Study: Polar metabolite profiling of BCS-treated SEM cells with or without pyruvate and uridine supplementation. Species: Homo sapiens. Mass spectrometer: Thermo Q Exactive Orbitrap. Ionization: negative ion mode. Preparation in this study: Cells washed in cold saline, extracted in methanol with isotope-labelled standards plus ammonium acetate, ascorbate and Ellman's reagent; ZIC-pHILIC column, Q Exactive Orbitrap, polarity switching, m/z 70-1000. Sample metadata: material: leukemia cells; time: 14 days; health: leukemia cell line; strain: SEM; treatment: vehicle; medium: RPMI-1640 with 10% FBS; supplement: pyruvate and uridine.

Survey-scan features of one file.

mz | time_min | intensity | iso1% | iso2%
91.022 | 0.36 | 2.3e6 | - | -
91.022 | 0.53 | 2.2e6 | - | -
91.022 | 0.74 | 2.4e6 | - | -
94.981 | 1.10 | 1.8e6 | - | -
94.981 | 1.36 | 1.9e6 | - | -
654.304 | 1.77 | 1.8e6 | 34 | -
885.555 | 1.77 | 5.3e6 | 57 | 24
339.200 | 1.77 | 4.5e6 | 19 | 3
788.550 | 1.77 | 3.7e6 | 47 | 14
91.022 | 1.77 | 2.7e6 | - | -
325.184 | 1.79 | 2.0e7 | 20 | 4
311.169 | 1.80 | 3.0e7 | 20 | 5
297.153 | 1.80 | 1.8e7 | 17 | 4
766.545 | 1.80 | 2.3e6 | 52 | -
283.264 | 1.82 | 6.1e6 | 20 | -
735.175 | 1.82 | 1.7e6 | 36 | -
721.160 | 1.82 | 1.4e6 | 46 | -
255.233 | 1.84 | 8.6e6 | - | -
260.992 | 1.85 | 1.6e6 | 25 | 12
379.007 | 1.87 | 3.3e8 | 17 | 9
422.996 | 1.87 | 3.2e8 | 19 | 8
226.018 | 1.87 | 7.0e7 | 10 | -
333.014 | 1.87 | 4.6e7 | 17 | 9
306.985 | 1.87 | 2.8e7 | 13 | 8
350.975 | 1.87 | 2.7e7 | 15 | 9
242.013 | 1.87 | 2.0e7 | 10 | 5
364.987 | 1.87 | 5.1e6 | 17 | 12
347.034 | 1.87 | 5.0e6 | 16 | 6
454.968 | 1.87 | 4.6e6 | 20 | 16
276.987 | 1.87 | 1.6e6 | 20 | -
153.997 | 1.87 | 4.4e7 | 6 | 5
152.989 | 1.87 | 6.8e6 | 7 | 6
332.006 | 1.87 | 4.4e6 | - | -
169.992 | 1.87 | 2.3e6 | - | -
180.012 | 1.87 | 2.0e6 | - | -
846.593 | 1.87 | 1.6e6 | - | -
256.236 | 1.87 | 1.5e6 | - | -
349.009 | 1.89 | 2.7e6 | - | -
847.006 | 1.90 | 2.4e7 | 37 | 23
374.245 | 1.90 | 4.2e6 | 22 | -
228.014 | 1.90 | 3.2e6 | 14 | -
422.972 | 1.90 | 2.4e6 | - | -
820.575 | 1.90 | 2.1e6 | 53 | 24
274.003 | 1.90 | 2.0e6 | - | -
265.029 | 1.90 | 1.8e6 | 10 | -
293.176 | 1.91 | 4.2e6 | 20 | -
408.981 | 1.91 | 2.7e6 | 19 | -
309.171 | 1.92 | 2.2e6 | 28 | -
394.965 | 1.94 | 3.2e6 | - | -
547.962 | 1.97 | 1.1e7 | 23 | 39
456.973 | 1.97 | 1.4e6 | - | -
171.139 | 2.02 | 2.6e6 | 11 | -
157.123 | 2.04 | 1.1e7 | 9 | -
346.051 | 2.04 | 1.6e6 | 18 | 5
192.049 | 2.09 | 9.2e6 | 12 | 4
333.092 | 2.09 | 6.7e6 | 16 | 4
165.041 | 2.09 | 2.9e6 | 4 | 10
289.102 | 2.09 | 2.2e6 | 15 | 3
143.108 | 2.12 | 5.3e6 | 9 | -
242.176 | 2.21 | 3.6e7 | 14 | 1
91.022 | 2.22 | 2.6e6 | - | -
457.053 | 2.24 | 2.3e6 | 25 | 8
129.092 | 2.24 | 5.9e6 | 8 | -
94.980 | 2.24 | 2.1e6 | - | -
197.987 | 2.24 | 1.3e6 | - | -
138.020 | 2.27 | 1.8e6 | - | -
153.023 | 2.27 | 1.7e6 | 5 | 5
228.160 | 2.31 | 3.8e6 | 12 | -
147.020 | 2.32 | 1.6e6 | - | -
141.983 | 2.32 | 1.4e6 | 16 | 58
155.986 | 2.34 | 2.6e7 | 7 | 34
115.076 | 2.34 | 8.9e6 | 6 | -
129.056 | 2.34 | 8.3e6 | 7 | -
125.988 | 2.34 | 5.3e6 | 5 | 31
199.976 | 2.34 | 4.7e6 | 8 | 36
161.036 | 2.34 | 3.5e6 | 9 | -
177.031 | 2.34 | 1.5e6 | 7 | 4
237.052 | 2.36 | 1.6e6 | 12 | -
135.056 | 2.37 | 2.5e7 | 8 | -
165.067 | 2.37 | 2.2e6 | 10 | -
121.041 | 2.37 | 1.5e6 | - | -
115.076 | 2.52 | 1.5e6 | - | -
94.980 | 2.57 | 2.1e6 | - | -
91.022 | 2.59 | 3.1e6 | - | -
94.980 | 2.77 | 2.1e6 | - | -
170.001 | 2.79 | 8.9e6 | 7 | 32
91.022 | 2.87 | 2.5e6 | - | -
94.980 | 2.87 | 2.1e6 | - | -
222.982 | 2.95 | 2.0e7 | 8 | -
446.971 | 2.95 | 1.8e7 | 19 | 8
169.992 | 2.95 | 1.2e7 | - | -
164.989 | 2.95 | 6.4e6 | 7 | -
91.022 | 2.95 | 3.3e6 | - | -
138.020 | 2.95 | 2.7e6 | - | -
161.989 | 2.95 | 1.7e6 | - | -
178.992 | 2.97 | 7.4e7 | 8 | 5
148.994 | 2.97 | 4.6e7 | 7 | 4
193.008 | 2.97 | 1.1e7 | 9 | -
120.999 | 2.97 | 1.0e7 | - | -
147.020 | 2.97 | 2.6e6 | 9 | -
121.029 | 2.97 | 1.5e6 | - | -
150.002 | 2.97 | 1.3e6 | 11 | -
94.981 | 3.02 | 2.2e6 | - | -
121.029 | 3.10 | 1.7e6 | - | -
121.029 | 3.17 | 1.6e6 | - | -
91.022 | 3.25 | 2.6e6 | - | -
94.980 | 3.25 | 2.2e6 | - | -
122.991 | 3.30 | 2.1e6 | - | -
126.968 | 3.32 | 2.9e6 | - | -
410.960 | 3.34 | 1.1e7 | 16 | 8
319.969 | 3.35 | 2.5e6 | 13 | 8
381.970 | 3.35 | 1.6e6 | 17 | 10
458.909 | 3.37 | 1.9e7 | 17 | 16
124.991 | 3.37 | 2.3e6 | 3 | -
122.991 | 3.40 | 4.1e6 | - | -
110.991 | 3.42 | 3.6e6 | - | -
126.968 | 3.45 | 5.5e6 | - | -
365.975 | 3.49 | 3.3e6 | - | -
107.991 | 3.49 | 2.1e6 | - | -
122.991 | 3.54 | 7.7e6 | - | -
94.980 | 3.59 | 2.2e6 | - | -
428.933 | 3.61 | 2.1e7 | 17 | -
338.958 | 3.61 | 4.4e6 | - | -
126.968 | 3.62 | 8.6e6 | - | -
292.964 | 3.62 | 8.4e6 | - | -
289.953 | 3.62 | 2.1e6 | - | -
142.963 | 3.64 | 2.7e6 | - | -
184.961 | 3.67 | 6.2e7 | - | -
120.999 | 3.67 | 6.8e6 | - | -
426.937 | 3.69 | 1.7e8 | 16 | -
154.963 | 3.69 | 2.1e7 | - | -
129.019 | 3.69 | 8.4e6 | 6 | -
123.009 | 3.69 | 2.0e6 | - | -
136.994 | 3.69 | 1.5e6 | - | -
382.947 | 3.71 | 2.0e6 | - | -
153.992 | 3.76 | 5.8e6 | 10 | -
139.989 | 3.76 | 4.1e6 | - | -
156.959 | 3.76 | 2.2e6 | - | -
268.046 | 3.76 | 1.6e6 | - | -
394.753 | 3.76 | 1.5e6 | - | -
228.951 | 3.81 | 9.0e6 | - | -
185.964 | 3.81 | 4.4e6 | - | -
122.991 | 3.84 | 2.1e7 | - | -
170.995 | 3.86 | 3.8e6 | - | -
170.958 | 3.86 | 1.5e6 | - | -
257.992 | 3.91 | 6.2e6 | - | -
394.987 | 3.91 | 4.1e6 | - | -
106.996 | 3.91 | 1.6e6 | - | -
94.996 | 3.91 | 1.6e6 | - | -
152.983 | 3.91 | 1.3e6 | - | -
823.915 | 3.93 | 1.8e6 | - | -
395.020 | 3.95 | 4.7e6 | - | -
122.991 | 3.96 | 2.7e7 | - | -
395.035 | 3.98 | 1.8e6 | - | -
155.966 | 4.01 | 1.6e6 | - | -
153.988 | 4.01 | 1.4e6 | - | -
394.751 | 4.03 | 2.4e6 | - | -
257.963 | 4.03 | 3.4e6 | - | -
291.956 | 4.03 | 1.9e6 | - | -
824.911 | 4.03 | 1.5e6 | - | -
186.957 | 4.06 | 6.1e6 | - | -
258.977 | 4.08 | 3.8e6 | - | -
106.996 | 4.08 | 2.4e6 | - | -
122.991 | 4.11 | 3.2e7 | - | -
123.999 | 4.11 | 2.4e6 | - | -
258.000 | 4.13 | 4.1e6 | - | -
111.994 | 4.13 | 2.0e6 | - | -
259.970 | 4.13 | 1.8e6 | - | -
153.988 | 4.13 | 1.8e6 | - | -
138.991 | 4.13 | 1.4e6 | - | -
206.990 | 4.13 | 1.4e6 | - | -
395.020 | 4.17 | 5.6e6 | - | -
148.994 | 4.18 | 1.2e7 | - | -
257.874 | 4.18 | 4.1e6 | - | -
822.913 | 4.18 | 3.9e6 | - | -
212.018 | 4.18 | 1.4e6 | - | -
395.172 | 4.20 | 3.2e6 | - | -
94.996 | 4.20 | 2.5e6 | - | -
232.986 | 4.20 | 2.2e6 | - | -
153.988 | 4.20 | 1.7e6 | - | -
154.995 | 4.20 | 1.6e6 | - | -
258.090 | 4.23 | 4.2e6 | - | -
106.996 | 4.23 | 2.5e6 | - | -
138.991 | 4.25 | 1.7e6 | - | -
395.036 | 4.27 | 2.6e6 | - | -
257.992 | 4.28 | 9.1e6 | - | -
168.984 | 4.28 | 8.2e6 | - | -
258.086 | 4.28 | 2.6e6 | - | -
258.096 | 4.28 | 2.5e6 | - | -
395.164 | 4.28 | 1.9e6 | - | -
153.992 | 4.30 | 1.1e7 | - | -
258.977 | 4.30 | 4.0e6 | - | -
87.996 | 4.30 | 2.5e6 | - | -
153.988 | 4.30 | 1.7e6 | - | -
197.977 | 4.30 | 1.4e6 | - | -
139.985 | 4.33 | 2.5e6 | - | -
261.989 | 4.35 | 1.4e6 | - | -
394.897 | 4.37 | 2.9e6 | - | -
395.186 | 4.37 | 2.2e6 | - | -
124.994 | 4.37 | 7.4e6 | - | -
